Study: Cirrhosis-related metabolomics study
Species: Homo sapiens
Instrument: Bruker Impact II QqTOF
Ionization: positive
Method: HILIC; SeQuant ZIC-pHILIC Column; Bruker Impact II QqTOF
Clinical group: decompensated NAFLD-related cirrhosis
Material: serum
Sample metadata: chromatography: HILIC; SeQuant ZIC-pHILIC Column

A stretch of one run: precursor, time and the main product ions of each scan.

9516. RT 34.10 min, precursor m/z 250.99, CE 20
mz <- c(196.97, 223.98, 241.99, 250.99)
rel_int <- c(8345, 10000, 8896, 4963)

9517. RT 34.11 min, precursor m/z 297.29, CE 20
mz <- c(87.05)
rel_int <- c(10000)

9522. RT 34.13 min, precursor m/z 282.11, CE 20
mz <- c(73.03, 282.10)
rel_int <- c(6865, 10000)

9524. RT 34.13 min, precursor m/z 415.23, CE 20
mz <- c(119.09)
rel_int <- c(10000)

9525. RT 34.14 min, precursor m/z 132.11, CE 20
mz <- c(69.07, 86.10)
rel_int <- c(1786, 10000)

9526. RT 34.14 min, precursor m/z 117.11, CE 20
mz <- c(70.07, 72.08)
rel_int <- c(2632, 10000)

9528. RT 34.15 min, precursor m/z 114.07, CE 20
mz <- c(70.07, 114.07)
rel_int <- c(10000, 8892)

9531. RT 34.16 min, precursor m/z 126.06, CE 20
mz <- c(84.05)
rel_int <- c(10000)

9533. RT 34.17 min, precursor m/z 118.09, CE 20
mz <- c(72.08)
rel_int <- c(10000)

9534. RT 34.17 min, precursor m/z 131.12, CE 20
mz <- c(84.08, 86.10, 131.12)
rel_int <- c(2068, 10000, 2222)

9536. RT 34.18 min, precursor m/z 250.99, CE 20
mz <- c(196.97, 223.98, 241.99, 251.00)
rel_int <- c(5562, 10000, 9614, 3789)

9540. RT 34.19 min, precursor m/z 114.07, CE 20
mz <- c(70.07, 114.07)
rel_int <- c(10000, 7134)

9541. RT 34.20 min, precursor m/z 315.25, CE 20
mz <- c(91.06, 315.24)
rel_int <- c(10000, 4417)

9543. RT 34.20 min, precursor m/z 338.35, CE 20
mz <- c(90.06, 338.35)
rel_int <- c(8008, 10000)

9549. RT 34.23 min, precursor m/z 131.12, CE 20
mz <- c(86.10, 89.08)
rel_int <- c(10000, 1274)

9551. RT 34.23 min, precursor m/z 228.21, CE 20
mz <- c(81.07, 83.09, 95.09, 97.11, 109.11)
rel_int <- c(4207, 3005, 10000, 2920, 4207)

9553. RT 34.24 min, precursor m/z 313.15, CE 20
mz <- c(91.06, 149.03, 311.21)
rel_int <- c(10000, 3206, 3267)

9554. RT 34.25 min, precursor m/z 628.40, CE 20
mz <- c(628.39)
rel_int <- c(10000)

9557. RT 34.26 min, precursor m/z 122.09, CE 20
mz <- c(122.10)
rel_int <- c(10000)

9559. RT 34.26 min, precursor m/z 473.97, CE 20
mz <- c(114.07, 464.97, 473.97)
rel_int <- c(8467, 8081, 10000)

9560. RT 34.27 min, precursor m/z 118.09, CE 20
mz <- c(72.08)
rel_int <- c(10000)

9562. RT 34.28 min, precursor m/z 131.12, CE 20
mz <- c(84.09, 86.10, 89.07)
rel_int <- c(1658, 10000, 2742)

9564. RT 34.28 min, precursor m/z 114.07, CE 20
mz <- c(70.07, 114.07)
rel_int <- c(9473, 10000)

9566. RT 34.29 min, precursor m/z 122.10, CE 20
mz <- c(122.10)
rel_int <- c(10000)

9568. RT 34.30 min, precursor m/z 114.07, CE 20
mz <- c(70.07, 114.07)
rel_int <- c(8901, 10000)

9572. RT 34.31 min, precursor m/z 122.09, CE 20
mz <- c(122.10)
rel_int <- c(10000)

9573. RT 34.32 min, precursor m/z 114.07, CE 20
mz <- c(70.07, 114.07)
rel_int <- c(7632, 10000)

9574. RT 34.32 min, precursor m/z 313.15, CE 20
mz <- c(91.06, 149.03, 311.21)
rel_int <- c(10000, 3342, 3589)

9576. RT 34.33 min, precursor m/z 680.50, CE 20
mz <- c(607.40, 608.40, 663.47, 664.47, 665.47)
rel_int <- c(1658, 974, 10000, 4966, 1000)

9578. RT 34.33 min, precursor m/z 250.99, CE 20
mz <- c(196.97, 223.98, 241.99, 250.99)
rel_int <- c(5020, 10000, 7905, 5620)

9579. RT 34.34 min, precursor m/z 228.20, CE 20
mz <- c(67.06, 83.09, 95.09, 109.11)
rel_int <- c(3091, 3411, 10000, 3569)

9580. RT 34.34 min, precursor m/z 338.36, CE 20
mz <- c(90.06, 338.35)
rel_int <- c(7300, 10000)

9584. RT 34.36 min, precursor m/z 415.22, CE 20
mz <- c(119.09)
rel_int <- c(10000)

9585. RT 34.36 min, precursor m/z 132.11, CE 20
mz <- c(86.10)
rel_int <- c(10000)

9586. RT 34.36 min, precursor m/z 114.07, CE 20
mz <- c(70.07, 114.07)
rel_int <- c(9785, 10000)

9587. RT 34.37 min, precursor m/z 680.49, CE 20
mz <- c(607.40, 608.41, 663.47, 664.47, 665.47)
rel_int <- c(2002, 1015, 10000, 4285, 1450)

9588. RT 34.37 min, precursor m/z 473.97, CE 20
mz <- c(473.97)
rel_int <- c(10000)

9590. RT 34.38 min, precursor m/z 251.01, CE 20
mz <- c(196.97, 223.98, 242.00, 250.99)
rel_int <- c(5801, 10000, 8628, 3987)

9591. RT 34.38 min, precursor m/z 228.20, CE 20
mz <- c(67.06, 81.07, 83.09, 95.09)
rel_int <- c(5708, 8467, 5522, 10000)

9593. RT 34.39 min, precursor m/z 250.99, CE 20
mz <- c(196.97, 223.98, 241.99, 251.00)
rel_int <- c(6064, 8750, 10000, 5112)

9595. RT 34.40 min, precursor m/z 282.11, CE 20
mz <- c(73.03, 115.04, 282.11)
rel_int <- c(9521, 5605, 10000)

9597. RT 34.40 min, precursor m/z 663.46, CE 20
mz <- c(663.46)
rel_int <- c(10000)

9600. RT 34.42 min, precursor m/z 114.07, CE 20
mz <- c(70.07, 114.07)
rel_int <- c(10000, 8267)

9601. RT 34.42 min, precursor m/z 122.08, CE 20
mz <- c(122.10)
rel_int <- c(10000)

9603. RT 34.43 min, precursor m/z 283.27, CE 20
mz <- c(73.03)
rel_int <- c(10000)

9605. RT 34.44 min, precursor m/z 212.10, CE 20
mz <- c(212.10)
rel_int <- c(10000)

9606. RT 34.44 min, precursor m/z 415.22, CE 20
mz <- c(119.09)
rel_int <- c(10000)

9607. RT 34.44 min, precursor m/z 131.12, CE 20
mz <- c(84.09, 86.10)
rel_int <- c(1674, 10000)

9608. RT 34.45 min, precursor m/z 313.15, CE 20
mz <- c(91.06, 149.03, 311.21)
rel_int <- c(10000, 2522, 2937)

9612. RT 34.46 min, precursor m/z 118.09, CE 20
mz <- c(70.07, 72.08)
rel_int <- c(1489, 10000)

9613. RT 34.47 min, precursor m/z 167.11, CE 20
mz <- c(124.09)
rel_int <- c(10000)
